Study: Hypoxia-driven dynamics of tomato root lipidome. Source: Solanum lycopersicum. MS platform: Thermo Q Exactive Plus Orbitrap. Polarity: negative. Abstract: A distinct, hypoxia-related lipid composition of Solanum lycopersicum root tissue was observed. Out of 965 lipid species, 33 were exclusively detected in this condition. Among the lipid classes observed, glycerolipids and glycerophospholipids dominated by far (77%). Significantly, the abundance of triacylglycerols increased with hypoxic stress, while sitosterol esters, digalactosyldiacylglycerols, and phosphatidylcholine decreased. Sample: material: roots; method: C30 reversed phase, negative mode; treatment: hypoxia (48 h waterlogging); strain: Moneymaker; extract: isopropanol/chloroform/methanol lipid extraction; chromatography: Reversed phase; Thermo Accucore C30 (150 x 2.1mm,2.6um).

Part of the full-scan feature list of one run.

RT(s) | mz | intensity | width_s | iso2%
538 | 329.270 | 2.2e5 | 13 | -
538 | 221.878 | 2.1e5 | 19 | -
538 | 224.880 | 2.1e5 | 18 | -
538 | 593.406 | 1.9e5 | 16 | -
538 | 158.968 | 1.8e5 | 18 | -
538 | 176.912 | 1.7e5 | 8 | -
538 | 218.878 | 1.7e5 | 41 | -
538 | 158.981 | 1.6e5 | 39 | -
538 | 118.935 | 1.5e5 | 335 | -
538 | 187.888 | 1.3e5 | 16 | -
538 | 184.889 | 1.2e5 | 18 | -
538 | 399.184 | 1.1e5 | 13 | -
538 | 192.890 | 9.5e4 | 19 | -
538 | 189.888 | 9.3e4 | 29 | -
538 | 158.983 | 8.3e4 | 18 | -
538 | 186.887 | 7.6e4 | 23 | -
538 | 827.472 | 6.2e4 | 14 | -
538 | 192.102 | 6.1e4 | 28 | -
538 | 116.931 | 5.9e4 | 20 | -
538 | 132.899 | 5.5e4 | 14 | -
538 | 459.144 | 5.5e4 | 8 | -
540 | 643.179 | 2.2e5 | 19 | 16
540 | 188.887 | 1.9e5 | 16 | -
540 | 158.968 | 1.4e5 | 23 | -
540 | 953.548 | 7.7e4 | 8 | -
540 | 332.855 | 6.6e4 | 30 | -
540 | 152.034 | 6.2e4 | 217 | -
541 | 329.902 | 5.4e4 | 13 | -
541 | 684.478 | 5.2e4 | 19 | -
543 | 394.275 | 2.0e5 | 13 | -
543 | 193.086 | 1.7e5 | 87 | -
543 | 116.887 | 5.1e4 | 11 | -
545 | 527.395 | 2.8e5 | 16 | -
545 | 113.024 | 1.4e5 | 11 | -
545 | 158.911 | 7.7e4 | 16 | -
546 | 130.928 | 2.4e5 | 7 | -
546 | 144.916 | 5.3e4 | 19 | -
548 | 619.422 | 3.2e5 | 20 | -
548 | 116.931 | 5.6e4 | 31 | -
549 | 624.425 | 3.4e5 | 16 | 9
549 | 113.023 | 2.1e5 | 9 | -
549 | 683.474 | 1.3e5 | 19 | -
552 | 112.946 | 1.5e5 | 8 | -
552 | 399.348 | 9.9e4 | 12 | -
554 | 113.023 | 2.3e5 | 11 | -
554 | 127.039 | 9.5e4 | 43 | -
554 | 706.446 | 9.4e4 | 8 | -
554 | 653.464 | 5.5e4 | 17 | -
555 | 837.483 | 1.8e5 | 6 | -
555 | 112.980 | 1.3e5 | 20 | -
555 | 115.915 | 8.7e4 | 30 | -
555 | 158.892 | 6.2e4 | 10 | -
555 | 159.038 | 5.2e4 | 11 | -
559 | 853.488 | 3.6e5 | 8 | 20
559 | 173.925 | 2.4e5 | 134 | -
562 | 594.378 | 2.5e5 | 12 | -
562 | 551.199 | 5.4e4 | 12 | -
563 | 146.922 | 2.7e5 | 32 | -
563 | 112.945 | 1.6e5 | 16 | -
563 | 407.169 | 1.0e5 | 71 | -
563 | 597.189 | 8.2e4 | 44 | -
563 | 633.438 | 7.6e4 | 16 | -
563 | 112.998 | 5.9e4 | 23 | -
565 | 112.980 | 1.8e5 | 21 | -
565 | 756.482 | 5.0e4 | 16 | -
566 | 903.457 | 6.9e4 | 6 | -
566 | 857.467 | 6.6e4 | 12 | -
568 | 820.514 | 1.3e5 | 16 | -
569 | 117.918 | 3.6e5 | 6 | -
569 | 669.459 | 1.2e5 | 14 | -
569 | 608.394 | 8.6e4 | 8 | -
569 | 228.994 | 8.5e4 | 173 | -
569 | 213.918 | 5.4e4 | 36 | -
569 | 163.896 | 4.9e4 | 59 | -
571 | 112.989 | 1.5e5 | 51 | -
571 | 257.909 | 1.3e5 | 29 | -
571 | 663.404 | 1.0e5 | 21 | 27
571 | 112.998 | 6.6e4 | 11 | -
571 | 816.541 | 6.4e4 | 16 | -
571 | 179.891 | 5.3e4 | 33 | -
573 | 199.850 | 3.7e5 | 17 | -
573 | 303.899 | 3.4e5 | 32 | -
573 | 801.457 | 1.6e5 | 10 | 20
573 | 216.853 | 1.3e5 | 10 | -
573 | 256.906 | 1.3e5 | 18 | -
573 | 332.827 | 9.1e4 | 30 | -
573 | 157.900 | 8.3e4 | 154 | -
573 | 417.876 | 7.6e4 | 17 | -
573 | 274.896 | 7.0e4 | 14 | -
573 | 219.175 | 5.9e4 | 10 | -
573 | 770.499 | 4.9e4 | 18 | -
574 | 697.490 | 1.3e5 | 16 | -
574 | 115.879 | 9.2e4 | 30 | -
574 | 334.855 | 9.1e4 | 19 | -
574 | 842.555 | 7.4e4 | 22 | -
574 | 158.909 | 7.4e4 | 22 | -
574 | 330.857 | 6.3e4 | 22 | -
576 | 260.899 | 9.8e4 | 13 | -
576 | 144.916 | 7.3e4 | 60 | -
576 | 335.856 | 5.8e4 | 19 | -
576 | 116.886 | 5.2e4 | 21 | -
576 | 341.306 | 5.0e4 | 16 | -
576 | 251.885 | 4.9e4 | 43 | -
576 | 490.786 | 4.9e4 | 19 | -
577 | 778.467 | 6.5e4 | 19 | -
577 | 144.928 | 6.2e4 | 60 | -
577 | 116.931 | 5.7e4 | 13 | -
579 | 607.422 | 1.7e5 | 11 | -
579 | 148.938 | 8.6e4 | 71 | -
579 | 158.990 | 6.4e4 | 77 | -
579 | 144.980 | 6.2e4 | 27 | -
581 | 100.925 | 4.3e5 | 82 | -
581 | 117.918 | 4.3e5 | 8 | -
581 | 103.039 | 1.6e5 | 417 | -
581 | 517.390 | 9.8e4 | 6 | -
581 | 159.041 | 7.0e4 | 19 | -
581 | 116.969 | 4.9e4 | 22 | -
582 | 112.980 | 1.6e5 | 51 | -
582 | 158.892 | 7.8e4 | 33 | -
582 | 102.932 | 5.1e4 | 72 | -
584 | 765.472 | 7.2e4 | 16 | -
584 | 112.998 | 5.5e4 | 22 | -
586 | 803.197 | 1.8e5 | 19 | -
586 | 804.198 | 1.6e5 | 10 | 27
586 | 762.472 | 1.5e5 | 18 | -
586 | 732.462 | 6.1e4 | 16 | -
587 | 113.024 | 1.1e5 | 10 | -
587 | 116.924 | 6.6e4 | 14 | -
589 | 115.039 | 9.4e4 | 118 | -
589 | 728.488 | 7.4e4 | 14 | -
589 | 713.440 | 7.2e4 | 11 | -
589 | 116.887 | 5.5e4 | 33 | -
589 | 369.301 | 5.3e4 | 11 | -
590 | 683.474 | 2.5e5 | 16 | -
590 | 122.023 | 1.3e5 | 259 | -
590 | 158.910 | 7.9e4 | 27 | -
592 | 121.028 | 3.6e5 | 519 | -
592 | 619.422 | 3.3e5 | 14 | 11
593 | 116.924 | 7.7e4 | 14 | -
593 | 111.007 | 6.1e4 | 106 | -
597 | 829.488 | 1.1e5 | 16 | -
597 | 193.038 | 8.6e4 | 21 | -
598 | 115.915 | 1.2e5 | 57 | -
598 | 119.923 | 1.0e5 | 13 | -
598 | 115.959 | 1.0e5 | 18 | -
598 | 159.039 | 8.6e4 | 19 | -
598 | 955.564 | 8.0e4 | 14 | -
598 | 144.928 | 7.1e4 | 30 | -
598 | 332.827 | 6.7e4 | 16 | -
598 | 144.978 | 6.4e4 | 19 | -
598 | 193.931 | 6.2e4 | 22 | -
598 | 239.060 | 5.9e4 | 10 | -
598 | 180.883 | 5.3e4 | 37 | -
600 | 117.918 | 4.8e5 | 19 | -
600 | 130.928 | 3.0e5 | 62 | -
600 | 158.981 | 9.9e4 | 36 | -
600 | 115.916 | 9.9e4 | 34 | -
600 | 204.882 | 7.2e4 | 22 | -
600 | 112.998 | 7.1e4 | 32 | -
600 | 100.945 | 6.0e4 | 21 | -
600 | 803.472 | 5.8e4 | 6 | -
600 | 604.462 | 5.3e4 | 13 | -
601 | 112.945 | 1.6e5 | 41 | -
601 | 115.879 | 1.0e5 | 27 | -
601 | 590.447 | 7.7e4 | 10 | -
601 | 112.991 | 5.2e4 | 79 | -
603 | 633.438 | 1.4e5 | 11 | -
603 | 203.883 | 6.4e4 | 20 | -
606 | 551.199 | 1.1e5 | 17 | -
606 | 598.191 | 7.2e4 | 19 | -
608 | 638.441 | 1.7e5 | 16 | -
609 | 112.980 | 1.4e5 | 19 | -
609 | 158.968 | 7.4e4 | 17 | -
611 | 112.980 | 1.8e5 | 46 | -
611 | 730.510 | 5.9e4 | 23 | -
612 | 839.499 | 2.4e5 | 8 | -
612 | 669.495 | 6.5e4 | 7 | -
615 | 697.490 | 3.6e5 | 14 | 11
615 | 708.461 | 3.1e5 | 16 | 11
615 | 146.922 | 3.0e5 | 49 | -
616 | 817.488 | 2.5e5 | 7 | 12
617 | 728.533 | 1.0e5 | 8 | -
617 | 437.206 | 8.1e4 | 20 | -
619 | 109.066 | 1.6e5 | 16 | -
619 | 608.394 | 1.4e5 | 13 | -
619 | 109.178 | 8.7e4 | 6 | -
623 | 691.435 | 1.3e5 | 35 | -
623 | 609.397 | 6.0e4 | 12 | -
625 | 336.856 | 1.2e5 | 13 | -
625 | 115.960 | 7.7e4 | 19 | -
625 | 260.899 | 5.5e4 | 50 | -
627 | 621.437 | 4.4e5 | 14 | 12
627 | 117.918 | 4.0e5 | 11 | -
627 | 220.877 | 3.8e5 | 13 | -
627 | 219.878 | 3.6e5 | 14 | -
627 | 216.879 | 3.2e5 | 13 | -
627 | 224.880 | 2.2e5 | 13 | -
627 | 190.888 | 2.1e5 | 18 | -
627 | 221.878 | 2.0e5 | 13 | -
627 | 218.877 | 2.0e5 | 19 | -
